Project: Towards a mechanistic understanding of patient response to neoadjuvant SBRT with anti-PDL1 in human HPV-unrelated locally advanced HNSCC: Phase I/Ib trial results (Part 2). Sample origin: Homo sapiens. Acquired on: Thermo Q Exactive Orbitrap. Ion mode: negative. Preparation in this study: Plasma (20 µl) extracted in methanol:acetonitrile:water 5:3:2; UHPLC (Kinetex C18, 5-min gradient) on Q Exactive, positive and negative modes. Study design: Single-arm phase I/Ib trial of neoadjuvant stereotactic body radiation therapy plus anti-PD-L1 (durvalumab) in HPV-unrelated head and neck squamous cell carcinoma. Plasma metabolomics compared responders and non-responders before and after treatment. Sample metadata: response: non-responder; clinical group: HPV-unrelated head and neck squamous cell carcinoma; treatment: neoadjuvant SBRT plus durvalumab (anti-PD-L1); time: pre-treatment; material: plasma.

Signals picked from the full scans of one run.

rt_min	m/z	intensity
0.24	168.102	3.8e3
0.25	131.035	1.3e4
0.25	116.971	4.8e3
0.27	123.007	5.8e3
0.27	157.024	3.8e3
0.28	126.038	4.6e3
0.29	174.969	5.7e3
0.29	232.921	5.1e3
0.29	203.056	4.0e3
0.29	255.822	3.7e3
0.30	208.960	1.6e4
0.30	131.035	1.4e4
0.30	188.009	9.5e3
0.30	222.976	7.0e3
0.30	142.086	3.9e3
0.31	110.071	4.8e3
0.31	276.919	4.5e3
0.31	159.978	1.3e4
0.31	148.949	8.2e3
0.31	115.001	6.5e3
0.31	173.056	3.8e3
0.32	218.006	1.3e4
0.32	206.980	8.1e3
0.32	220.995	6.2e3
0.32	155.960	5.8e3
0.32	146.996	5.3e3
0.32	108.027	5.2e3
0.32	148.039	4.2e3
0.33	190.975	6.9e3
0.33	100.014	6.7e3
0.34	203.022	8.0e3
0.34	119.034	6.0e3
0.34	145.999	4.7e3
0.34	143.035	4.5e3
0.34	275.930	4.4e3
0.34	240.981	3.6e3
0.35	201.025	5.2e4
0.35	166.025	5.1e3
0.35	163.025	4.3e3
0.36	128.009	5.3e3
0.36	180.965	4.5e3
0.36	144.074	3.7e3
0.36	133.998	3.6e3
0.37	196.943	5.0e3
0.37	152.034	4.2e3
0.37	162.967	1.4e4
0.37	238.968	4.6e3
0.38	130.982	3.2e4
0.38	83.012	6.3e3
0.38	153.055	4.8e3
0.38	172.105	4.6e3
0.38	167.070	4.4e3
0.38	193.962	3.8e3
0.39	131.035	1.0e4
0.39	158.035	4.7e3
0.40	232.975	8.5e3
0.40	121.941	8.3e3
0.41	172.993	1.1e5
0.41	158.977	1.1e5
0.41	187.009	8.6e4
0.41	160.938	3.9e4
0.41	136.931	2.9e4
0.41	144.998	2.8e4
0.41	197.807	2.0e4
0.41	195.810	1.7e4
0.41	243.909	1.6e4
0.41	192.964	1.3e4
0.41	107.925	1.1e4
0.41	194.923	9.6e3
0.41	204.943	8.4e3
0.41	118.927	8.3e3
0.41	176.969	8.1e3
0.41	180.939	8.0e3
0.41	154.050	7.3e3
0.41	196.905	6.9e3
0.41	138.055	6.7e3
0.41	128.958	6.6e3
0.41	109.014	6.4e3
0.41	126.038	6.1e3
0.41	148.938	5.9e3
0.41	139.075	5.7e3
0.41	134.071	5.4e3
0.41	142.040	5.4e3
0.41	108.936	4.9e3
0.41	153.091	4.8e3
0.41	111.038	4.0e3
0.42	275.930	5.3e3
0.42	240.981	4.2e3
0.42	162.019	3.9e3
0.44	175.958	2.0e4
0.44	178.948	1.5e4
0.44	257.925	8.0e3
0.44	150.953	6.8e3
0.44	105.029	6.3e3
0.44	304.914	5.2e3
0.44	130.094	5.1e3
0.44	177.967	6.9e4
0.44	92.928	8.9e3
0.44	190.928	8.9e3
0.44	204.966	7.2e3
0.44	165.931	6.6e3
0.44	130.086	5.1e3
0.45	158.089	4.5e3
0.46	115.002	7.2e3
0.47	90.922	7.6e3
0.47	197.903	6.6e3
0.47	119.961	6.4e3
0.47	146.965	5.9e3
0.47	102.932	5.7e3
0.47	112.026	5.7e3
0.47	159.938	4.9e3
0.47	106.003	4.5e3
0.48	235.973	7.9e4
0.48	234.975	7.4e4
0.48	164.926	5.0e4
0.48	149.936	5.0e4
0.48	221.957	4.8e4
0.48	207.941	3.6e4
0.48	146.922	2.7e4
0.48	90.932	2.6e4
0.48	178.942	2.4e4
0.48	192.928	1.9e4
0.48	162.967	1.8e4
0.48	176.949	1.7e4
0.48	166.923	1.6e4
0.48	208.939	1.3e4
0.48	222.955	1.2e4
0.48	218.982	1.2e4
0.48	224.938	1.1e4
0.48	148.918	1.1e4
0.48	147.920	9.9e3
0.48	151.951	9.5e3
0.48	138.928	8.9e3
0.48	176.959	8.5e3
0.48	255.822	7.8e3
0.48	191.946	7.0e3
0.48	101.974	6.5e3
0.48	318.929	6.4e3
0.48	153.913	6.1e3
0.48	86.006	6.0e3
0.48	276.919	5.5e3
0.48	189.966	5.3e3
0.48	142.040	5.1e3
0.48	154.013	4.9e3
0.48	129.988	4.6e3
0.48	102.001	4.2e3
0.48	134.023	3.9e3
0.49	91.930	2.3e4
0.49	218.959	7.9e3
0.49	232.921	5.9e3
0.49	108.027	5.7e3
0.49	133.941	4.4e3
0.49	136.893	4.3e3
0.49	162.954	4.1e3
0.49	193.926	3.3e4
0.49	106.927	1.6e4
0.49	256.959	1.4e4
0.49	115.002	7.7e3
0.49	270.975	6.9e3
0.49	108.923	6.4e3
0.49	153.923	6.0e3
0.49	76.011	5.3e3
0.49	102.063	4.8e3
0.49	192.077	4.4e3
0.50	220.960	3.4e4
0.50	89.924	1.2e4
0.50	130.058	5.1e3
0.51	162.933	1.6e4
0.52	236.971	3.1e4
0.52	202.025	6.3e3
0.52	257.819	5.7e3
0.52	100.014	5.5e3
0.52	236.977	5.1e3
0.54	160.934	1.4e4
0.54	368.985	7.9e4
0.54	369.982	7.2e4
0.54	252.531	3.6e4
0.54	698.008	3.3e4
0.55	171.498	1.4e5
0.55	503.035	1.4e5
0.55	224.072	1.1e5
0.55	605.156	1.0e5
0.55	932.184	9.6e4
0.55	268.081	7.2e4
0.55	380.998	6.5e4
0.55	970.129	1.5e5
0.55	969.130	1.5e5
0.55	262.009	3.3e4
0.55	140.000	2.2e4
0.56	303.002	1.2e5
0.56	663.060	1.7e5
0.56	217.082	1.6e5
0.56	345.995	1.5e5
0.56	160.024	1.4e5
0.56	176.001	1.4e5
0.56	304.000	1.4e5
0.56	160.976	1.3e5
0.56	361.020	1.3e5
0.56	503.536	1.2e5
0.56	214.025	6.6e4
